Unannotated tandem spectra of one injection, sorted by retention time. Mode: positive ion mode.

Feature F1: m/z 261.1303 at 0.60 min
98.980 12
99.031 11
101.071 12
110.075 12
120.106 11
130.113 12
132.105 13
136.058 12
144.128 12
148.062 11
192.959 12
207.951 13
217.096 12
261.130 100

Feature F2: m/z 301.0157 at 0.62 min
107.060 15
108.068 31
159.082 7
169.065 10
185.081 56
186.089 100
187.092 12
204.031 17
205.032 5
206.029 9
219.043 10
221.059 47
222.061 11
223.057 22

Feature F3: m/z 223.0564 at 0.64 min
107.060 22
108.067 43
109.904 11
120.082 23
127.046 10
159.078 12
160.914 10
168.068 11
171.931 11
185.081 100
186.090 68
187.093 31
221.056 12
223.057 22

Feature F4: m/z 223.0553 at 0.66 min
107.059 41
108.068 44
109.030 12
109.069 17
109.086 11
120.079 13
121.066 16
149.020 15
158.069 13
159.077 20
170.075 18
185.082 43
186.088 100
187.090 22

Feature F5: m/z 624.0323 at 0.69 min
393.970 4
475.993 5
477.988 7
540.005 15
558.015 6
622.028 100

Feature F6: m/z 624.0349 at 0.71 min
393.971 5
475.994 4
477.988 7
540.006 19
558.013 5
622.029 100

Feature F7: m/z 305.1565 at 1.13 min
114.003 6
133.124 6
142.032 11
144.011 10
144.984 6
162.023 14
170.030 9
179.044 9
205.117 7
233.055 9
235.164 6
264.044 6
287.232 6
305.155 100

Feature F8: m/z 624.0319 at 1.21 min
393.970 4
477.989 6
540.006 15
558.016 5
622.029 100

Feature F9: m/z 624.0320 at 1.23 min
393.970 4
477.989 6
540.006 13
558.016 5
622.029 100

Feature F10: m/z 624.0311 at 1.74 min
477.988 6
540.004 13
558.016 5
622.029 100

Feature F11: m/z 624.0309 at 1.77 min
393.971 4
477.988 6
540.005 14
558.016 5
622.028 100

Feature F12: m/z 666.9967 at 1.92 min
289.949 6
333.092 6
342.018 6
359.237 6
389.980 6
405.031 8
413.980 8
414.871 6
442.956 8
479.969 7
540.013 14
540.056 10
622.025 100
623.042 14

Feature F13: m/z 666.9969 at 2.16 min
200.835 4
204.969 5
208.967 5
333.147 5
359.246 5
372.235 6
440.315 6
475.994 5
477.993 5
540.007 11
569.052 5
622.023 100
623.040 15
624.025 5

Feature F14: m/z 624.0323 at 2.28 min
393.970 4
475.992 4
477.988 5
540.005 12
558.017 5
622.028 100

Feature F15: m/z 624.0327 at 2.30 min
477.990 7
540.006 14
558.016 5
622.028 100

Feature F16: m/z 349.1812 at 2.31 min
109.966 7
116.075 6
119.075 7
129.102 12
137.053 7
155.119 7
169.914 7
190.054 9
190.882 7
207.043 7
222.088 8
236.128 7
267.073 8
349.185 100

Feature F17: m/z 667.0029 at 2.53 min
236.095 11
334.883 12
412.138 11
428.331 11
455.991 11
478.011 25
505.108 11
520.050 11
542.789 12
558.016 14
560.313 15
621.948 21
622.025 100
623.035 33

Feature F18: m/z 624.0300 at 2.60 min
477.988 6
540.005 13
558.016 5
622.028 100

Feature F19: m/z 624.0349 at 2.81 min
477.989 7
540.004 15
558.017 6
622.028 100

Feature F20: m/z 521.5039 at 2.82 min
102.059 33
110.070 100
129.100 39
133.057 28
141.064 29
159.076 24
209.102 30
217.075 28
259.083 31
266.171 28
277.169 23
284.125 26
323.216 23
330.655 31

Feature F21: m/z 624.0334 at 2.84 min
475.993 4
477.988 6
540.005 14
558.015 6
622.029 100

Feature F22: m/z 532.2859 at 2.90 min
110.071 48
129.104 31
141.104 22
156.078 29
158.090 29
175.118 38
186.130 22
187.109 21
216.099 28
229.129 22
287.149 28
336.160 30
511.274 22
532.284 100

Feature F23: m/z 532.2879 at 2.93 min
110.070 21
115.089 15
129.097 19
139.935 15
158.090 35
174.063 14
175.118 28
254.151 14
287.141 28
315.165 17
355.174 14
370.148 16
404.235 16
532.284 100

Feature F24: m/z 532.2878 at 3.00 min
114.067 14
115.087 11
116.067 19
157.136 14
158.088 22
174.059 17
175.119 34
199.106 13
204.137 14
229.126 20
230.134 11
287.141 23
506.260 11
532.289 100

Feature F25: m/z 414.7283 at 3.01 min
110.073 21
115.084 33
169.136 41
197.132 40
198.129 34
199.101 23
200.141 26
217.120 75
226.118 100
226.153 25
298.137 22
307.175 25
325.188 53
394.209 37

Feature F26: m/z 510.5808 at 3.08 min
102.055 39
110.070 60
136.075 100
157.100 31
172.071 31
175.119 41
201.088 52
209.101 39
248.117 34
266.123 49
294.121 33
337.198 56
488.280 47
489.289 37

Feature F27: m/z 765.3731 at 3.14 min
110.070 97
157.093 29
175.117 32
209.097 41
266.125 30
337.201 81
365.191 46
602.028 24
651.815 48
652.306 41
695.957 41
715.823 26
716.338 25
765.368 100

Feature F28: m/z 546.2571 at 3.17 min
101.073 25
110.071 63
129.101 100
130.048 26
133.062 44
156.083 28
186.083 25
199.102 46
227.102 45
241.090 31
245.128 26
396.188 26
532.263 30
544.238 25

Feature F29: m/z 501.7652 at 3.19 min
120.079 48
129.102 56
130.049 70
136.074 23
147.077 100
169.132 25
186.123 31
197.126 26
199.107 23
249.122 25
286.139 29
297.157 30
343.196 24
440.253 38

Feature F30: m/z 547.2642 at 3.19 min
102.053 52
110.071 83
127.084 47
129.101 100
155.079 32
167.091 29
186.122 31
199.109 62
217.082 33
227.066 30
227.102 80
231.109 29
240.127 32
454.256 34

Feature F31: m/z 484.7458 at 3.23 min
110.069 64
120.084 26
129.100 35
136.075 36
141.101 70
156.076 100
156.111 26
169.099 49
209.142 28
213.080 31
226.111 27
298.138 48
328.134 32
457.183 26

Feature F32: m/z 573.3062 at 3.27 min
129.103 100
132.100 67
145.093 70
146.101 33
155.079 42
171.111 84
173.092 76
199.106 61
203.137 86
227.102 61
240.132 39
310.143 40
328.150 45
458.241 38

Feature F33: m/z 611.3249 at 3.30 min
102.057 28
129.101 81
136.072 29
155.079 37
158.095 34
169.099 37
199.109 85
213.088 53
226.116 58
227.106 100
311.195 34
339.201 32
430.193 37
566.357 31

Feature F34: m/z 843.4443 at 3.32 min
197.125 30
217.119 21
241.115 45
340.183 38
341.183 39
409.210 21
411.261 18
427.219 20
439.250 19
497.267 23
526.274 16
609.318 23
627.339 56
843.442 100

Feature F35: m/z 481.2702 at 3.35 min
110.071 24
120.066 29
129.104 37
136.076 100
155.082 33
156.087 24
197.132 48
230.148 22
283.131 28
311.200 31
329.221 48
351.202 31
377.199 23
437.215 27

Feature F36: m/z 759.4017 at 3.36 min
141.101 35
169.098 100
170.102 24
171.114 32
240.130 34
240.165 24
268.167 80
311.171 54
312.175 33
339.203 100
350.169 67
382.244 49
410.242 78
759.402 75

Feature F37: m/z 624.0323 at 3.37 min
393.969 4
477.988 7
540.005 14
558.015 5
622.028 100

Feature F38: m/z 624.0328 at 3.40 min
393.969 4
477.989 5
540.005 15
558.017 6
622.029 100

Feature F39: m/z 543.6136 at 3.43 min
116.069 28
127.049 36
129.102 71
145.059 26
147.112 35
161.093 31
173.057 29
185.092 53
213.085 96
226.154 100
284.125 69
383.192 32
471.328 28
472.338 27

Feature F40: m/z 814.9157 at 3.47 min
171.078 53
226.154 76
284.122 100
286.136 78
355.158 91
373.169 48
383.189 65
440.249 78
456.208 98
471.330 77
474.223 52
578.316 71
579.322 45
814.920 54

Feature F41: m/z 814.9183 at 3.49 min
171.073 32
173.056 32
183.117 31
213.095 36
226.157 60
284.125 39
286.139 51
343.130 43
355.155 36
440.250 100
456.196 37
471.327 39
797.424 32
814.924 81

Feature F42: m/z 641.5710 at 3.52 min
115.086 30
129.102 100
155.079 24
198.125 30
199.105 50
216.133 86
226.118 68
227.105 44
256.163 42
269.125 22
297.189 47
315.203 72
316.201 26
593.320 25

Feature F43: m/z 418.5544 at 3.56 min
110.070 89
127.047 29
129.101 100
136.085 38
156.009 45
166.061 26
181.102 43
209.103 43
223.156 40
229.118 31
230.082 27
251.150 34
305.189 26
348.161 29

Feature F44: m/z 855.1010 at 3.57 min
129.102 84
199.107 33
199.127 29
216.135 100
226.116 34
227.100 33
256.167 25
297.190 43
315.202 90
498.268 27
566.805 22
575.838 23
611.359 36
750.036 23

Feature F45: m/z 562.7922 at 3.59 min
110.070 20
129.099 44
136.073 100
155.079 34
169.127 20
197.125 25
199.104 16
237.125 20
238.111 18
283.123 19
322.134 19
437.201 25
474.258 17
492.271 23

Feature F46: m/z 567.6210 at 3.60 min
108.043 12
120.080 7
129.098 8
156.008 100
157.010 7
171.074 5
185.090 4
226.151 6
285.015 80
286.019 11
287.013 14

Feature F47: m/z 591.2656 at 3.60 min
110.068 5
147.073 5
169.129 6
185.088 10
196.062 6
213.082 18
280.119 10
294.141 5
306.997 100
307.999 18
308.993 33
309.997 6
312.153 13
325.008 6

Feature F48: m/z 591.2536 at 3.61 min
110.064 6
185.085 19
196.049 7
197.118 6
213.076 18
214.081 10
246.067 6
263.095 6
306.989 100
307.996 14
308.985 27
309.987 8
312.146 6
427.170 6

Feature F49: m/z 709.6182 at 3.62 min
102.052 11
106.044 14
129.097 100
183.141 9
185.083 10
213.078 19
216.126 12
217.073 17
226.109 30
240.088 9
240.123 19
244.118 27
355.149 9
585.229 12

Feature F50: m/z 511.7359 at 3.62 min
110.067 23
129.096 23
132.074 13
136.070 41
157.127 15
158.085 14
159.085 100
160.088 15
175.112 39
209.093 14
266.113 14
304.149 31
417.228 30
488.260 22

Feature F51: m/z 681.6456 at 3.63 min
110.066 21
129.096 18
130.059 14
132.075 19
159.085 100
160.086 9
170.051 12
175.111 18
186.115 11
201.076 11
209.092 10
230.119 10
258.110 13
266.114 10

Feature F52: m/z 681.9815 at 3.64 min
110.068 29
115.083 14
129.098 26
130.058 18
136.069 18
159.086 100
160.090 14
175.111 28
199.102 17
209.095 15
258.111 21
269.111 16
329.138 15
488.267 20

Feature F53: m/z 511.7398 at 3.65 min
102.049 16
110.066 21
129.097 15
136.070 25
157.128 17
159.085 100
175.114 37
186.115 12
201.078 13
266.113 13
269.116 14
304.151 25
417.231 20
488.264 29

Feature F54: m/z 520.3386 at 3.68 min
120.080 26
129.103 36
132.082 22
133.087 100
136.080 31
159.096 21
177.113 68
185.137 22
201.123 21
226.157 32
260.169 24
285.142 24
309.184 21
342.151 23

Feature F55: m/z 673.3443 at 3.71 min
120.086 45
129.107 100
137.078 27
186.125 39
199.115 50
210.167 33
216.141 59
226.125 36
227.109 48
257.173 26
269.134 36
315.212 42
325.186 27
370.180 26

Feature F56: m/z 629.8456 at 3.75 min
129.101 100
132.108 39
145.096 37
173.093 52
181.094 34
187.146 77
203.136 51
227.102 44
240.131 49
270.145 32
356.149 68
481.269 39
522.789 43
523.277 35

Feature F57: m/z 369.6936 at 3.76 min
98.067 17
120.080 100
121.087 33
129.100 63
130.086 20
166.084 19
173.088 20
182.125 22
186.077 16
211.122 20
213.093 17
228.129 16
247.932 22
297.190 22

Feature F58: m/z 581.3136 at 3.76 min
110.069 32
112.078 20
120.078 19
129.102 100
136.076 32
147.074 20
173.131 18
183.145 24
199.107 45
210.160 21
213.088 20
227.099 33
240.133 19
327.197 21

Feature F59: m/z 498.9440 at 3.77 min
110.071 48
129.102 26
132.101 41
164.120 17
166.060 64
171.112 15
203.138 16
209.138 23
220.109 31
227.102 22
237.135 100
251.151 29
350.216 37
356.145 20

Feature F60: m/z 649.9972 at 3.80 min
110.070 95
120.080 70
129.102 45
156.077 100
181.097 77
201.118 35
209.094 69
226.123 47
259.087 53
323.170 49
355.169 43
356.140 70
452.212 52
468.247 37

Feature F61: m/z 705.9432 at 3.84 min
120.079 27
129.101 100
169.132 30
171.112 24
197.128 25
199.105 32
213.090 24
226.120 23
227.104 26
230.154 40
244.128 23
311.202 24
329.217 21
370.708 22

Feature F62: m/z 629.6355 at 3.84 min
110.074 37
129.100 100
143.078 30
155.079 28
159.089 37
185.123 30
187.068 27
199.107 35
213.084 32
241.119 30
284.137 28
369.177 33
419.201 28
475.742 30

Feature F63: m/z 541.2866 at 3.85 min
110.071 37
120.081 17
141.102 39
156.077 100
169.097 53
183.150 15
211.143 15
249.123 13
255.144 29
268.168 13
270.143 13
298.139 34
423.233 30
484.747 15

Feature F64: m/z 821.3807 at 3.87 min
102.057 16
110.073 14
129.102 100
130.102 16
167.084 17
185.088 14
185.130 17
226.118 23
227.100 16
227.128 15
231.091 15
344.143 15
617.291 16
622.022 15

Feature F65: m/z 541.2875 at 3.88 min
110.070 36
120.080 9
141.102 29
156.076 100
157.079 8
169.096 59
183.146 8
249.121 9
255.147 21
268.169 9
270.146 11
298.139 25
423.236 18
484.742 12

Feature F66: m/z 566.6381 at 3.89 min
101.109 35
110.071 43
120.080 100
129.102 100
136.076 53
155.079 40
187.104 44
199.107 59
219.151 51
226.114 41
227.101 50
240.130 38
242.107 37
246.183 34

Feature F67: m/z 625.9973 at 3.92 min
110.070 11
120.080 7
129.101 8
169.098 6
262.130 6
280.142 12
393.977 6
477.985 6
478.992 8
540.000 8
541.002 16
622.027 23
623.031 100
624.033 34

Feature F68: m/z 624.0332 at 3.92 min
477.989 6
540.006 14
558.014 5
622.028 100

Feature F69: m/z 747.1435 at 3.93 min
129.102 100
136.077 52
155.082 40
167.080 39
185.095 26
199.108 30
230.149 25
268.123 35
393.216 30
492.280 37
643.337 29
688.396 25
740.393 58
741.399 28

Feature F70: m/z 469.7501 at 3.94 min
110.070 100
113.871 18
120.081 32
129.107 18
130.086 19
141.098 20
201.123 19
209.100 36
213.087 21
227.103 24
262.135 48
280.143 70
281.145 17
393.227 20

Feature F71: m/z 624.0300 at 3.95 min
477.988 6
540.005 11
558.016 4
622.029 100

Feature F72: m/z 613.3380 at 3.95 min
120.082 15
126.053 14
129.101 40
130.084 21
136.070 12
185.091 13
209.091 13
226.156 13
227.101 14
237.121 13
240.140 12
273.136 14
520.278 23
613.340 100

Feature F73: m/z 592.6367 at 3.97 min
120.081 100
129.102 97
130.103 27
177.104 30
199.110 45
201.122 73
217.134 27
226.153 55
238.155 31
267.119 32
308.170 27
320.117 36
365.148 34
471.328 35

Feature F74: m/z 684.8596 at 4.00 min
120.080 51
129.100 47
136.075 51
199.107 75
204.099 46
217.135 42
227.102 100
245.128 63
311.208 71
374.171 65
430.196 65
467.293 47
566.355 65
684.858 58

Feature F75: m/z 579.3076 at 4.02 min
110.071 83
120.083 29
129.102 81
141.103 37
169.096 51
173.060 49
187.107 43
215.101 52
226.157 58
227.115 46
272.127 34
283.139 33
298.142 30
472.273 100

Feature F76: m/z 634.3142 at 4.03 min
102.052 34
120.080 100
129.100 44
185.090 43
204.135 28
207.114 48
209.101 30
213.086 65
226.154 41
249.121 36
277.118 41
284.124 96
320.126 29
407.160 35

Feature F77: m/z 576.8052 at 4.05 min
110.070 83
120.080 23
129.101 35
141.101 51
155.084 21
169.098 51
173.092 19
183.153 21
199.106 23
226.151 17
227.113 100
298.140 22
494.274 48
576.809 19

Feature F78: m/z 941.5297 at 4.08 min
199.110 16
226.118 16
297.185 24
325.185 73
330.201 38
424.254 30
477.240 17
495.255 15
511.279 13
513.264 17
594.327 54
595.328 13
612.337 45
941.524 100

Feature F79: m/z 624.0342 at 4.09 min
477.988 6
540.005 15
558.017 6
622.029 100

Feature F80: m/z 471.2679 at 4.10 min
110.070 100
115.085 29
120.079 32
129.100 30
132.099 28
136.079 54
166.057 24
209.104 49
209.137 35
226.118 64
235.120 25
325.189 69
379.154 28
424.249 29

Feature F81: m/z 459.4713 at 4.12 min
103.052 15
110.069 85
120.078 56
129.102 14
130.084 17
136.073 100
166.058 21
192.099 15
207.121 15
212.114 14
235.114 37
237.119 33
257.133 14
285.131 16

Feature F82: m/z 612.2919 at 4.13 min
110.069 26
120.077 19
129.101 21
130.083 21
136.073 35
183.146 40
211.140 89
235.115 21
237.120 100
265.112 15
284.155 17
310.208 38
425.261 16
443.224 16

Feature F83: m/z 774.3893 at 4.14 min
169.095 26
183.145 45
211.141 38
249.119 29
282.179 31
298.134 62
383.219 31
411.217 53
445.204 39
528.233 38
558.284 31
641.305 45
659.329 52
774.391 100

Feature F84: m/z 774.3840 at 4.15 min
129.099 66
169.094 36
199.102 42
211.142 39
227.101 39
282.175 41
298.134 90
411.215 67
445.197 36
528.237 40
530.287 43
558.275 43
659.322 44
774.391 100

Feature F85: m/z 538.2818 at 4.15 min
110.068 31
120.078 37
129.099 100
186.122 29
214.121 52
232.138 64
245.068 33
271.171 43
304.154 30
315.124 30
345.215 61
416.266 31
458.301 33
529.337 33

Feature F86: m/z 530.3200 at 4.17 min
110.068 25
112.087 18
129.098 40
158.087 17
175.116 37
225.111 37
226.119 19
253.161 39
271.173 29
328.120 17
371.231 18
417.236 98
418.238 29
530.315 100

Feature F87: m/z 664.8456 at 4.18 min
102.053 21
110.071 21
129.100 21
136.076 42
141.101 23
169.097 26
186.124 100
214.119 44
215.103 20
245.074 37
295.088 21
354.121 21
458.189 42
622.034 69

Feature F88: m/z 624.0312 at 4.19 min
455.988 4
475.992 4
477.989 6
540.005 15
558.017 5
622.029 100

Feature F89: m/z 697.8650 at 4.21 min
110.070 29
129.072 24
129.102 100
141.064 24
142.122 29
169.133 37
173.126 28
183.138 24
187.147 29
197.131 76
201.124 33
215.140 24
313.155 24
386.193 26

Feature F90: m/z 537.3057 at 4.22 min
110.071 44
115.084 27
120.080 27
129.102 100
183.115 29
187.073 65
199.106 40
217.084 27
226.120 29
227.102 36
231.142 28
242.186 32
245.121 34
389.262 50

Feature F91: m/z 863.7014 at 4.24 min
129.101 21
173.129 89
174.132 24
183.148 34
201.123 100
243.106 21
272.161 33
299.172 18
325.189 45
342.170 24
342.209 17
345.217 17
552.286 18
552.322 19

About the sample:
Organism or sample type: Homo sapiens
Mass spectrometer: maXis
This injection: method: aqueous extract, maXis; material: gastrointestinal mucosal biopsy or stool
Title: Human dataset
Keywords: Human, Gastrointestinal tract
Repository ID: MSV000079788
